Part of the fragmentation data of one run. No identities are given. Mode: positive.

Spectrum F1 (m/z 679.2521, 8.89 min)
243.1002 ... 1.0%; 337.1047 ... 43.9%; 338.1062 ... 8.5%; 339.1122 ... 1.2%; 365.1364 ... 100.0%; 366.1393 ... 19.5%; 367.1455 ... 2.3%

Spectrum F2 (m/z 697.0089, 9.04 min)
175.1351 ... 82.8%; 186.1233 ... 52.2%; 311.2949 ... 68.8%; 337.1102 ... 80.9%; 447.3005 ... 68.8%; 524.5106 ... 100.0%; 525.5110 ... 84.1%; 552.5000 ... 49.7%

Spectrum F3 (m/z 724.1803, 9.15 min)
117.0880 ... 65.9%; 157.1224 ... 43.8%; 337.1037 ... 76.6%; 365.1315 ... 47.8%; 389.2429 ... 62.8%; 409.2693 ... 70.8%; 409.7705 ... 58.8%; 438.2946 ... 78.8%; 467.3127 ... 100.0%; 496.3253 ... 55.3%; 505.3296 ... 53.5%; 563.3701 ... 65.9%; 621.4308 ... 47.8%; 679.4522 ... 58.4%

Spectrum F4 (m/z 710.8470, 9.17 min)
87.0449 ... 8.4%; 108.0856 ... 16.5%; 115.0740 ... 8.1%; 117.0908 ... 16.0%; 137.1051 ... 12.3%; 166.1289 ... 8.0%; 175.1322 ... 11.9%; 233.1749 ... 10.8%; 337.1022 ... 17.7%; 365.1357 ... 100.0%; 366.1378 ... 29.4%; 505.3399 ... 11.9%; 566.5460 ... 13.6%; 692.6555 ... 9.2%

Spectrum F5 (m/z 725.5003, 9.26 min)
117.0910 ... 18.2%; 337.1050 ... 39.0%; 389.2506 ... 10.6%; 409.2649 ... 9.8%; 438.2885 ... 13.0%; 447.2887 ... 17.5%; 467.3092 ... 8.5%; 496.3293 ... 12.3%; 505.3330 ... 14.5%; 554.8821 ... 8.7%; 563.3768 ... 11.1%; 621.4163 ... 18.7%; 679.4595 ... 19.3%; 725.5009 ... 100.0%

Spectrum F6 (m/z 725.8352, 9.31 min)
99.0805 ... 4.3%; 175.1344 ... 5.1%; 186.1244 ... 5.3%; 337.1050 ... 15.2%; 389.2536 ... 5.9%; 409.2674 ... 6.4%; 409.7693 ... 6.2%; 438.2906 ... 9.4%; 447.2911 ... 7.8%; 467.3149 ... 7.9%; 505.3352 ... 8.3%; 563.3779 ... 5.5%; 679.4604 ... 8.2%; 725.8336 ... 100.0%

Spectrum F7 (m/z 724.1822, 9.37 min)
117.0917 ... 55.0%; 175.1324 ... 58.3%; 337.1075 ... 59.2%; 380.7516 ... 42.8%; 389.2493 ... 71.8%; 409.2698 ... 64.0%; 438.2882 ... 75.8%; 447.2942 ... 72.6%; 467.3110 ... 100.0%; 467.8118 ... 55.6%; 496.3266 ... 64.6%; 505.3363 ... 67.4%; 525.3556 ... 39.4%; 679.4661 ... 42.3%

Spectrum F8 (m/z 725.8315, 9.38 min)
117.0905 ... 6.9%; 186.1262 ... 5.4%; 351.2218 ... 4.7%; 409.2697 ... 7.7%; 438.2891 ... 6.3%; 447.2956 ... 5.8%; 467.3090 ... 7.3%; 496.3322 ... 6.2%; 496.8331 ... 6.0%; 505.3332 ... 6.8%; 525.3537 ... 5.4%; 621.4241 ... 7.0%; 679.4594 ... 5.3%; 725.8333 ... 100.0%

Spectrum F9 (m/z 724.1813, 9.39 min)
117.0898 ... 85.3%; 157.1038 ... 68.0%; 175.1332 ... 86.7%; 337.1071 ... 67.0%; 389.2509 ... 67.3%; 409.2650 ... 70.8%; 438.2913 ... 68.9%; 447.2886 ... 68.0%; 467.3075 ... 96.9%; 496.3316 ... 74.4%; 505.3340 ... 100.0%; 525.3469 ... 84.4%; 563.3756 ... 72.8%; 621.4159 ... 76.8%

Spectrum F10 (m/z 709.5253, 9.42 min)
87.0443 ... 9.8%; 99.0799 ... 7.9%; 108.0855 ... 14.4%; 115.0752 ... 13.0%; 117.0915 ... 16.1%; 137.1054 ... 10.2%; 157.1206 ... 6.0%; 166.1267 ... 8.7%; 175.1340 ... 17.5%; 233.1767 ... 8.5%; 337.1053 ... 7.6%; 365.1368 ... 100.0%; 366.1393 ... 30.3%; 563.3770 ... 8.1%

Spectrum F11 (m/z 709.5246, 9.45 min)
87.0437 ... 4.8%; 99.0813 ... 8.7%; 108.0863 ... 11.9%; 117.0912 ... 16.3%; 137.1073 ... 8.5%; 157.1226 ... 11.6%; 166.1274 ... 6.0%; 175.1327 ... 14.1%; 186.1245 ... 4.9%; 233.1757 ... 7.4%; 337.1051 ... 8.8%; 365.1368 ... 100.0%; 366.1375 ... 17.3%; 447.2954 ... 5.4%

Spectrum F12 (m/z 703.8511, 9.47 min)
87.0438 ... 14.8%; 99.0800 ... 15.7%; 108.0852 ... 7.0%; 115.0760 ... 11.4%; 117.0715 ... 5.2%; 117.0908 ... 37.9%; 137.1077 ... 5.8%; 157.1214 ... 6.6%; 175.1327 ... 22.9%; 184.0728 ... 56.8%; 233.1734 ... 11.6%; 337.1035 ... 14.2%; 365.1361 ... 100.0%; 366.1380 ... 13.6%

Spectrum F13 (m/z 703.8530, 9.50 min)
79.0650 ... 4.1%; 87.0452 ... 6.5%; 108.0857 ... 9.4%; 115.0752 ... 8.5%; 117.0915 ... 32.8%; 157.1220 ... 9.6%; 175.1324 ... 21.9%; 184.0736 ... 45.0%; 233.1750 ... 11.5%; 337.1038 ... 12.8%; 338.1112 ... 4.1%; 365.1363 ... 100.0%; 366.1354 ... 11.0%; 563.5060 ... 4.5%

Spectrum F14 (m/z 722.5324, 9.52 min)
117.0909 ... 76.3%; 175.1324 ... 65.9%; 380.2472 ... 85.9%; 389.2502 ... 64.6%; 409.2691 ... 81.8%; 438.2886 ... 100.0%; 438.7924 ... 63.4%; 447.2927 ... 85.9%; 467.3074 ... 62.1%; 496.3296 ... 60.2%; 496.8336 ... 71.7%; 505.3370 ... 61.9%; 563.3779 ... 67.6%; 621.4220 ... 58.9%

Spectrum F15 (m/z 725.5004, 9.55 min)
117.0901 ... 5.9%; 175.1325 ... 5.3%; 389.2515 ... 6.6%; 409.2668 ... 10.8%; 438.2852 ... 9.2%; 447.2919 ... 10.6%; 467.3079 ... 7.9%; 467.8108 ... 8.8%; 496.3316 ... 6.6%; 505.3365 ... 6.2%; 563.3759 ... 6.7%; 621.4188 ... 8.5%; 679.4572 ... 10.1%; 725.4997 ... 100.0%

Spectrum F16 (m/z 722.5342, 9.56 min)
117.0916 ... 70.6%; 175.1333 ... 84.5%; 380.2491 ... 59.9%; 389.2469 ... 59.4%; 409.2673 ... 80.8%; 438.2906 ... 88.3%; 447.2928 ... 100.0%; 467.3087 ... 87.3%; 496.3302 ... 76.6%; 496.8305 ... 59.9%; 505.3335 ... 95.8%; 563.3743 ... 68.1%; 621.4220 ... 87.2%; 679.4592 ... 67.1%

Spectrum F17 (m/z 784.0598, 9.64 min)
87.0426 ... 6.7%; 108.0857 ... 12.3%; 117.0908 ... 28.3%; 157.1223 ... 13.3%; 166.1306 ... 6.9%; 175.1328 ... 15.7%; 184.0734 ... 100.0%; 233.1754 ... 9.3%; 337.1042 ... 8.5%; 389.2497 ... 11.3%; 447.2902 ... 9.1%; 505.3356 ... 8.9%; 621.4196 ... 7.6%; 725.8293 ... 7.6%

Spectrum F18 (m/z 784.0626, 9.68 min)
99.0813 ... 10.6%; 108.0859 ... 11.7%; 115.0763 ... 14.2%; 117.0895 ... 26.4%; 175.1342 ... 21.3%; 184.0729 ... 100.0%; 233.1736 ... 16.7%; 337.1071 ... 15.5%; 389.2522 ... 13.4%; 447.2927 ... 13.1%; 563.3828 ... 13.0%; 621.4199 ... 10.4%; 725.8296 ... 19.5%; 726.1661 ... 12.3%

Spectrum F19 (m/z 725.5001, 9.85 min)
115.0757 ... 6.9%; 117.0901 ... 14.3%; 175.1342 ... 11.0%; 380.2474 ... 7.5%; 389.2476 ... 7.6%; 409.2673 ... 6.6%; 438.2912 ... 7.6%; 447.2937 ... 9.0%; 467.3083 ... 9.2%; 496.3310 ... 8.4%; 505.3313 ... 8.0%; 621.4216 ... 8.4%; 679.4617 ... 8.4%; 725.4962 ... 100.0%

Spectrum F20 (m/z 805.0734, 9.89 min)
117.0907 ... 16.4%; 175.1335 ... 15.7%; 233.1749 ... 12.5%; 389.2462 ... 11.1%; 447.2943 ... 17.6%; 505.3394 ... 13.9%; 525.3549 ... 8.4%; 563.3800 ... 11.0%; 621.4150 ... 12.8%; 679.4613 ... 8.4%; 737.4942 ... 14.0%; 802.8890 ... 60.5%; 803.2219 ... 100.0%; 803.5570 ... 70.0%

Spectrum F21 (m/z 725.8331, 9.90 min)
99.0816 ... 7.2%; 108.0844 ... 6.5%; 117.0905 ... 17.7%; 175.1348 ... 7.5%; 186.1214 ... 6.2%; 380.2501 ... 6.9%; 389.2528 ... 8.7%; 438.2906 ... 11.0%; 467.3158 ... 8.4%; 496.3356 ... 7.4%; 525.3505 ... 7.7%; 621.4131 ... 7.7%; 679.4628 ... 10.3%; 725.8342 ... 100.0%

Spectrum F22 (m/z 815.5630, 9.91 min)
117.0896 ... 5.2%; 175.1341 ... 7.0%; 184.0721 ... 20.8%; 186.1238 ... 3.3%; 233.1741 ... 3.4%; 337.1047 ... 7.7%; 389.2498 ... 5.3%; 447.2946 ... 5.5%; 505.3310 ... 5.4%; 563.3801 ... 6.2%; 621.4161 ... 5.4%; 679.4600 ... 4.6%; 737.5036 ... 5.5%; 815.5610 ... 100.0%

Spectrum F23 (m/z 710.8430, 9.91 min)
108.0849 ... 10.5%; 115.0742 ... 11.1%; 117.0908 ... 13.7%; 137.1095 ... 5.8%; 157.1232 ... 6.2%; 166.1288 ... 7.8%; 175.1323 ... 14.8%; 186.1245 ... 6.3%; 233.1756 ... 8.6%; 337.1014 ... 8.6%; 365.1356 ... 100.0%; 366.1389 ... 35.6%; 367.1404 ... 12.4%; 447.2915 ... 6.5%

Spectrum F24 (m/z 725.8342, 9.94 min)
108.0866 ... 6.4%; 117.0921 ... 21.1%; 157.1233 ... 7.5%; 175.1313 ... 13.3%; 233.1754 ... 6.1%; 291.2153 ... 6.6%; 342.2230 ... 5.9%; 409.2685 ... 6.8%; 467.3086 ... 8.3%; 496.8327 ... 6.2%; 505.3322 ... 9.6%; 525.3551 ... 6.8%; 621.4172 ... 8.4%; 725.8345 ... 100.0%

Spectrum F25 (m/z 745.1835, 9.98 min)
186.1258 ... 5.3%; 389.2497 ... 5.2%; 409.2700 ... 7.0%; 438.2882 ... 8.1%; 438.7890 ... 5.5%; 447.2935 ... 5.8%; 467.3122 ... 9.0%; 496.3293 ... 9.1%; 505.3336 ... 5.2%; 525.3506 ... 7.2%; 554.3679 ... 5.4%; 621.4237 ... 6.2%; 737.5046 ... 5.8%; 745.1827 ... 100.0%

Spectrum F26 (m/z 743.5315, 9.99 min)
117.0905 ... 66.7%; 175.1323 ... 58.2%; 186.1225 ... 66.1%; 337.1042 ... 57.9%; 438.2910 ... 70.9%; 447.2914 ... 78.0%; 467.3096 ... 76.6%; 496.3280 ... 59.3%; 505.3339 ... 100.0%; 525.3497 ... 62.7%; 554.3672 ... 70.1%; 563.3845 ... 57.1%; 679.4619 ... 65.0%; 737.4995 ... 63.3%

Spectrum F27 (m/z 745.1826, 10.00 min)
117.0900 ... 7.5%; 175.1318 ... 8.1%; 409.2662 ... 7.8%; 438.2899 ... 9.1%; 447.2892 ... 9.7%; 467.3087 ... 8.0%; 496.3350 ... 5.9%; 505.3297 ... 7.6%; 525.3542 ... 8.3%; 554.3678 ... 6.0%; 563.3800 ... 6.4%; 621.4228 ... 6.1%; 679.4565 ... 6.5%; 745.1818 ... 100.0%

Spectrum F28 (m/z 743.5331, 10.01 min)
117.0903 ... 79.7%; 389.2513 ... 60.0%; 409.2654 ... 90.8%; 438.2865 ... 85.4%; 438.7861 ... 61.6%; 447.2883 ... 84.1%; 467.3177 ... 86.0%; 467.8101 ... 96.2%; 525.3483 ... 57.1%; 554.3759 ... 62.5%; 563.3748 ... 77.1%; 621.4139 ... 83.8%; 679.4579 ... 100.0%; 737.5023 ... 94.3%

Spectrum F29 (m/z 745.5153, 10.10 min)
117.0917 ... 11.2%; 380.2484 ... 12.8%; 389.2522 ... 11.9%; 409.2682 ... 16.9%; 438.2878 ... 12.1%; 447.2910 ... 12.3%; 467.3106 ... 12.6%; 496.3288 ... 15.2%; 496.8320 ... 8.1%; 505.3311 ... 8.6%; 563.3774 ... 10.8%; 621.4191 ... 9.6%; 737.4985 ... 9.3%; 745.5165 ... 100.0%

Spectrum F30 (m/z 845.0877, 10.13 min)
117.0877 ... 5.3%; 157.1063 ... 6.8%; 186.1239 ... 5.7%; 337.1057 ... 6.6%; 389.2541 ... 6.0%; 447.2921 ... 6.1%; 505.3427 ... 3.9%; 563.3736 ... 6.0%; 621.4241 ... 4.5%; 679.4597 ... 4.4%; 737.5045 ... 4.9%; 795.5455 ... 4.2%; 843.5798 ... 7.1%; 845.0870 ... 100.0%

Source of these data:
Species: Homo sapiens
Mass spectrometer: maXis
Preparation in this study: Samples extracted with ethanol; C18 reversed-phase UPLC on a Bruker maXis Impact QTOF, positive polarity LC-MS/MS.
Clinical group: healthy late preterm infant
Method: C18 RP-UPLC maXis Impact positive mode
Material: feces
Keywords: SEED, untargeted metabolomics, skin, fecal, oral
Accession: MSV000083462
